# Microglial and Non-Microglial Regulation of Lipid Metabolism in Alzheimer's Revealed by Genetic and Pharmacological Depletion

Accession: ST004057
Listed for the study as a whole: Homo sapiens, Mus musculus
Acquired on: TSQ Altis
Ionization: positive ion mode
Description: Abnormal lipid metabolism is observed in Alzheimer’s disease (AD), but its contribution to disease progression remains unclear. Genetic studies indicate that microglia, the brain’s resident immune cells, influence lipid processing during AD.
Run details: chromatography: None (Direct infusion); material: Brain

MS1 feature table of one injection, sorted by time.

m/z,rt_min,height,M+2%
920.8,6.38,4.0e5,-
981.1,6.38,3.9e5,-
859.8,6.38,3.5e5,-
932.3,6.38,3.4e5,-
608.1,6.39,4.2e5,-
635.7,6.39,4.1e5,-
900.7,6.39,4.1e5,-
845.0,6.39,3.8e5,-
913.4,6.41,4.3e5,-
677.0,6.41,3.5e5,-
981.8,6.42,4.2e5,-
903.1,6.42,4.0e5,-
606.2,6.42,3.9e5,-
955.0,6.42,3.3e5,-
603.8,6.42,3.1e5,-
997.1,6.43,3.8e5,-
951.9,6.43,3.5e5,-
967.2,6.43,3.0e5,-
707.7,6.45,4.2e5,-
684.0,6.45,4.2e5,-
620.0,6.45,3.7e5,-
665.6,6.46,4.2e5,-
876.8,6.46,4.0e5,-
876.0,6.46,3.1e5,-
661.8,6.47,4.2e5,-
867.8,6.47,4.1e5,-
934.1,6.47,3.8e5,-
862.8,6.47,3.5e5,-
690.3,6.49,4.2e5,-
634.5,6.49,4.0e5,-
991.1,6.49,3.8e5,-
878.2,6.49,3.8e5,-
861.1,6.50,4.3e5,-
678.4,6.50,4.1e5,-
952.6,6.50,4.0e5,-
918.0,6.50,4.0e5,-
960.6,6.50,3.8e5,-
941.0,6.50,3.8e5,-
983.7,6.50,3.4e5,-
853.9,6.50,3.1e5,-
701.8,6.51,4.1e5,-
887.7,6.51,3.9e5,-
989.4,6.51,3.9e5,-
873.1,6.53,3.9e5,-
871.1,6.54,2.4e5,-
667.8,6.55,3.3e5,-
988.1,6.57,4.2e5,-
975.1,6.57,4.1e5,-
958.7,6.57,4.0e5,-
909.0,6.57,3.9e5,-
689.9,6.57,3.9e5,-
964.2,6.57,3.7e5,-
883.1,6.57,3.6e5,-
625.6,6.58,4.2e5,-
875.9,6.58,3.9e5,-
926.9,6.58,3.3e5,-
715.9,6.58,2.8e5,-
936.9,6.59,4.0e5,-
721.6,6.61,4.3e5,-
989.9,6.61,4.3e5,-
938.3,6.61,4.1e5,-
925.5,6.61,4.1e5,-
922.6,6.61,3.5e5,-
727.9,6.61,3.4e5,-
619.6,6.61,3.4e5,-
676.1,6.62,3.8e5,-
973.2,6.62,3.8e5,-
976.6,6.63,4.3e5,-
974.2,6.63,4.1e5,-
936.1,6.63,4.1e5,-
917.1,6.63,3.6e5,-
665.0,6.65,4.3e5,-
662.4,6.65,4.1e5,-
866.0,6.65,4.1e5,-
678.3,6.65,3.8e5,-
678.0,6.66,4.2e5,-
659.7,6.66,4.1e5,-
959.8,6.66,4.0e5,-
642.8,6.66,3.8e5,-
864.9,6.66,3.6e5,-
948.2,6.66,3.2e5,-
891.9,6.67,3.9e5,-
928.8,6.67,3.5e5,-
996.6,6.69,4.2e5,-
913.5,6.69,4.2e5,-
876.9,6.69,4.2e5,-
622.7,6.69,4.1e5,-
654.1,6.69,4.0e5,-
984.0,6.69,4.0e5,-
995.7,6.69,3.9e5,-
618.1,6.69,3.9e5,-
772.0,6.69,3.9e5,-
757.1,6.69,3.4e5,-
870.9,6.69,3.1e5,-
986.7,6.70,4.2e5,-
652.2,6.70,4.2e5,-
941.9,6.70,4.2e5,-
887.6,6.70,3.9e5,-
957.9,6.70,3.8e5,-
993.3,6.70,3.7e5,-
907.6,6.71,4.3e5,-
716.8,6.71,4.2e5,-
777.8,6.71,4.0e5,-
626.1,6.73,4.2e5,-
914.1,6.74,4.1e5,-
915.9,6.74,3.9e5,-
710.1,6.74,3.9e5,-
972.7,6.74,3.9e5,-
601.8,6.74,3.7e5,-
652.9,6.75,4.0e5,-
971.9,6.75,3.6e5,-
925.1,6.78,4.0e5,-
830.0,6.78,3.9e5,-
701.9,6.78,3.6e5,-
943.8,6.78,2.9e5,-
904.8,6.79,4.2e5,-
910.1,6.79,3.9e5,-
916.8,6.79,3.7e5,-
974.8,6.79,3.6e5,-
950.0,6.79,3.5e5,-
994.1,6.81,4.0e5,-
714.9,6.81,3.4e5,-
725.9,6.82,3.4e5,-
627.0,6.83,4.2e5,-
699.0,6.83,3.2e5,-
921.0,6.83,3.0e5,-
938.2,6.85,3.7e5,-
995.7,6.85,3.2e5,-
662.9,6.85,3.2e5,-
928.0,6.86,3.8e5,-
931.0,6.86,3.1e5,-
845.8,6.90,3.9e5,-
880.1,6.90,3.7e5,-
908.1,6.90,3.5e5,-
625.0,6.90,3.2e5,-
732.2,6.91,4.2e5,-
961.2,6.94,3.1e5,-
843.8,6.95,3.3e5,-
